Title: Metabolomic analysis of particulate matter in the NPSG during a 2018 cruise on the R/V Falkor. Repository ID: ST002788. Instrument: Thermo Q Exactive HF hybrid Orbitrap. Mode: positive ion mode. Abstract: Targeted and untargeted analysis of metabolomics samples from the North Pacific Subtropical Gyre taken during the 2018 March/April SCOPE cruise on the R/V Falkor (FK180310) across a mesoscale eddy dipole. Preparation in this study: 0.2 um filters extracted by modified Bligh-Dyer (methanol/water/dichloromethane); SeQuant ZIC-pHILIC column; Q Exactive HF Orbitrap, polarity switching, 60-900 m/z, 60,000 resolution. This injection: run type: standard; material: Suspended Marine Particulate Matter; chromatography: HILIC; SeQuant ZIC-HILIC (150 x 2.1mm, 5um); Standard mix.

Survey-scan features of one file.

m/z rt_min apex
230.140 11.59 8.4e4
167.154 11.59 8.4e4
108.056 11.59 8.3e4
72.045 11.59 8.2e4
370.963 11.59 8.1e4
255.159 11.59 8.0e4
115.123 11.59 7.8e4
129.091 11.59 7.7e4
218.139 11.59 7.6e4
309.992 11.59 7.6e4
251.985 11.59 7.2e4
253.143 11.59 7.2e4
218.003 11.59 7.2e4
152.047 11.59 7.2e4
276.181 11.59 7.1e4
156.102 11.59 7.1e4
213.149 11.59 7.0e4
288.180 11.59 6.8e4
399.970 11.59 6.8e4
271.154 11.59 6.7e4
257.138 11.59 6.6e4
152.107 11.59 6.5e4
301.165 11.59 6.3e4
269.175 11.59 6.3e4
285.030 11.59 6.3e4
197.154 11.59 6.2e4
258.134 11.59 6.1e4
170.140 11.59 6.1e4
269.139 11.59 6.1e4
285.170 11.59 5.9e4
172.116 11.59 5.8e4
211.097 11.59 5.8e4
96.045 11.59 5.7e4
172.097 11.59 5.6e4
376.233 11.59 5.5e4
195.974 11.59 5.2e4
202.180 11.59 5.1e4
222.058 11.61 6.3e4
169.050 11.61 6.1e4
163.076 11.61 4.4e4
97.001 11.66 4.3e4
316.995 11.66 3.9e4
63.058 11.66 3.5e4
126.035 11.67 8.2e4
325.113 11.69 9.8e4
305.072 11.69 9.8e4
74.033 11.69 5.4e4
267.977 11.70 3.9e4
112.086 11.72 4.3e4
271.974 11.72 3.8e4
223.097 11.72 3.5e4
85.029 11.73 6.0e4
151.123 11.73 4.9e4
544.939 11.73 4.5e4
712.878 11.73 4.2e4
361.154 11.75 1.1e5
503.912 11.75 7.5e4
365.093 11.75 6.1e4
255.123 11.75 4.9e4
481.941 11.75 4.0e4
152.128 11.75 4.0e4
198.996 11.75 3.8e4
123.141 11.75 3.7e4
167.154 11.76 6.3e4
350.217 11.76 5.1e4
365.105 11.76 4.6e4
117.091 11.76 3.7e4
183.036 11.78 1.0e5
158.154 11.78 6.0e4
626.909 11.78 4.6e4
440.996 11.78 4.5e4
112.087 11.78 4.0e4
383.103 11.78 3.8e4
647.884 11.79 5.8e4
392.228 11.79 5.8e4
93.041 11.79 4.7e4
232.155 11.79 4.4e4
496.918 11.79 3.8e4
202.180 11.79 3.7e4
127.039 11.79 3.6e4
209.117 11.81 5.6e4
97.029 11.81 4.4e4
72.045 11.81 4.0e4
180.102 11.81 3.7e4
343.124 11.82 9.9e4
122.940 11.82 4.0e4
195.974 11.82 3.7e4
184.057 11.82 3.4e4
301.165 11.84 3.4e4
116.988 11.85 1.0e5
169.122 11.85 5.5e4
163.060 11.85 3.7e4
119.069 11.85 3.7e4
135.066 11.85 3.4e4
135.081 11.87 3.9e4
96.081 11.87 3.4e4
144.031 11.88 3.4e4
312.017 11.90 3.8e4
122.547 11.91 1.3e5
416.979 11.91 6.7e4
